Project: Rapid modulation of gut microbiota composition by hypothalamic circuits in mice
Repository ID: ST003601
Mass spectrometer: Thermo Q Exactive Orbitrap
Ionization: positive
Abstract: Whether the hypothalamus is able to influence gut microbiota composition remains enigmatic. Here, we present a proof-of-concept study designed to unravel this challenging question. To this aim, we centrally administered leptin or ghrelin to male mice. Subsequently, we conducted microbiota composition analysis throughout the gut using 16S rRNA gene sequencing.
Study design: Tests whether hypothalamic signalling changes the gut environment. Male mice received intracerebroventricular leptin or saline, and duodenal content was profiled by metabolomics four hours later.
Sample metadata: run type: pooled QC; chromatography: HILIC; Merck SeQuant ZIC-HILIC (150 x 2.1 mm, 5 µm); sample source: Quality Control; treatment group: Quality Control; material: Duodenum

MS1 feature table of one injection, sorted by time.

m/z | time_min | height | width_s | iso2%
265.013 | 16.19 | 7.4e4 | 16 | -
339.142 | 16.19 | 6.9e4 | 13 | -
159.113 | 16.19 | 4.9e4 | 154 | -
277.983 | 16.19 | 3.6e4 | 19 | -
373.314 | 16.19 | 3.2e4 | 55 | -
136.112 | 16.19 | 2.7e4 | 29 | -
214.119 | 16.19 | 2.5e4 | 71 | -
274.212 | 16.25 | 1.2e5 | 13 | -
409.244 | 16.25 | 1.1e5 | 13 | -
182.092 | 16.25 | 3.4e4 | 177 | -
122.084 | 16.30 | 7.2e5 | 84 | -
115.073 | 16.30 | 3.5e4 | 61 | -
107.967 | 16.35 | 4.4e5 | 16 | -
124.087 | 16.35 | 2.0e5 | 23 | -
121.084 | 16.35 | 4.4e4 | 58 | -
126.128 | 16.35 | 3.4e4 | 84 | -
216.196 | 16.35 | 3.0e4 | 129 | -
74.060 | 16.41 | 7.8e5 | 32 | -
161.128 | 16.41 | 1.4e5 | 13 | -
253.129 | 16.41 | 8.3e4 | 23 | -
83.068 | 16.41 | 4.0e4 | 32 | -
758.566 | 16.41 | 2.7e4 | 36 | -
175.144 | 16.46 | 6.9e5 | 16 | -
347.229 | 16.46 | 1.5e5 | 13 | -
278.153 | 16.46 | 6.6e4 | 19 | -
611.542 | 16.46 | 3.2e4 | 61 | -
105.953 | 16.46 | 2.4e4 | 26 | -
197.101 | 16.52 | 9.5e5 | 16 | -
349.230 | 16.52 | 6.4e5 | 13 | -
184.124 | 16.52 | 5.8e5 | 13 | -
207.109 | 16.52 | 3.6e5 | 16 | -
489.114 | 16.52 | 3.2e5 | 16 | -
146.165 | 16.52 | 2.8e5 | 19 | -
130.097 | 16.52 | 2.2e5 | 16 | -
184.130 | 16.52 | 2.0e5 | 13 | -
371.212 | 16.52 | 1.9e5 | 13 | -
158.092 | 16.52 | 1.4e5 | 13 | -
303.202 | 16.52 | 1.4e5 | 13 | -
219.083 | 16.52 | 1.1e5 | 19 | -
275.044 | 16.52 | 7.7e4 | 13 | -
114.055 | 16.52 | 7.6e4 | 299 | -
260.096 | 16.52 | 7.5e4 | 19 | -
358.185 | 16.52 | 7.0e4 | 13 | -
213.075 | 16.52 | 6.6e4 | 16 | -
172.152 | 16.52 | 5.3e4 | 94 | -
212.139 | 16.52 | 4.6e4 | 19 | -
132.107 | 16.52 | 3.2e4 | 19 | -
476.306 | 16.52 | 3.1e4 | 52 | -
492.242 | 16.52 | 3.0e4 | 42 | -
142.098 | 16.52 | 2.9e4 | 19 | -
68.045 | 16.52 | 2.6e4 | 29 | -
375.234 | 16.57 | 1.2e5 | 13 | -
282.078 | 16.57 | 7.5e4 | 19 | -
270.105 | 16.57 | 2.8e4 | 13 | -
636.554 | 16.57 | 2.6e4 | 32 | -
274.187 | 16.63 | 4.1e5 | 23 | -
72.044 | 16.63 | 2.6e4 | 23 | -
118.066 | 16.68 | 1.3e6 | 13 | -
150.058 | 16.68 | 1.1e6 | 100 | -
62.060 | 16.68 | 7.5e5 | 222 | -
170.092 | 16.68 | 5.5e5 | 16 | -
257.124 | 16.68 | 4.8e5 | 16 | -
72.081 | 16.68 | 4.0e5 | 168 | -
125.071 | 16.68 | 3.1e5 | 97 | -
111.044 | 16.68 | 3.1e5 | 13 | -
76.076 | 16.68 | 2.7e5 | 701 | -
246.181 | 16.68 | 2.3e5 | 16 | -
120.095 | 16.68 | 1.9e5 | 110 | -
89.071 | 16.68 | 1.4e5 | 685 | -
260.172 | 16.68 | 1.3e5 | 16 | -
338.182 | 16.68 | 1.1e5 | 13 | -
75.057 | 16.68 | 1.1e5 | 13 | -
130.123 | 16.68 | 9.8e4 | 402 | -
241.129 | 16.68 | 8.8e4 | 13 | -
181.133 | 16.68 | 6.7e4 | 26 | -
154.072 | 16.68 | 6.4e4 | 228 | -
231.170 | 16.68 | 5.4e4 | 55 | -
149.074 | 16.68 | 5.1e4 | 222 | -
73.076 | 16.68 | 4.4e4 | 16 | -
173.043 | 16.68 | 3.5e4 | 168 | -
209.052 | 16.68 | 3.0e4 | 13 | -
174.112 | 16.68 | 2.5e4 | 16 | -
183.965 | 16.73 | 4.2e4 | 13 | -
123.055 | 16.79 | 7.3e5 | 77 | -
206.055 | 16.79 | 1.5e5 | 77 | -
317.218 | 16.79 | 1.2e5 | 19 | -
249.096 | 16.79 | 7.0e4 | 29 | -
158.154 | 16.79 | 4.0e4 | 242 | -
241.002 | 16.79 | 3.7e4 | 32 | -
298.151 | 16.79 | 3.2e4 | 13 | -
570.325 | 16.84 | 2.4e5 | 19 | -
347.229 | 16.84 | 1.1e5 | 19 | -
294.217 | 16.84 | 8.3e4 | 13 | -
186.124 | 16.84 | 3.5e4 | 29 | -
188.128 | 16.84 | 3.4e4 | 106 | -
145.108 | 16.84 | 2.3e4 | 26 | -
214.647 | 16.90 | 3.6e5 | 16 | -
333.213 | 16.90 | 6.8e4 | 16 | -
237.009 | 16.90 | 4.4e4 | 16 | -
126.103 | 16.90 | 4.1e4 | 126 | -
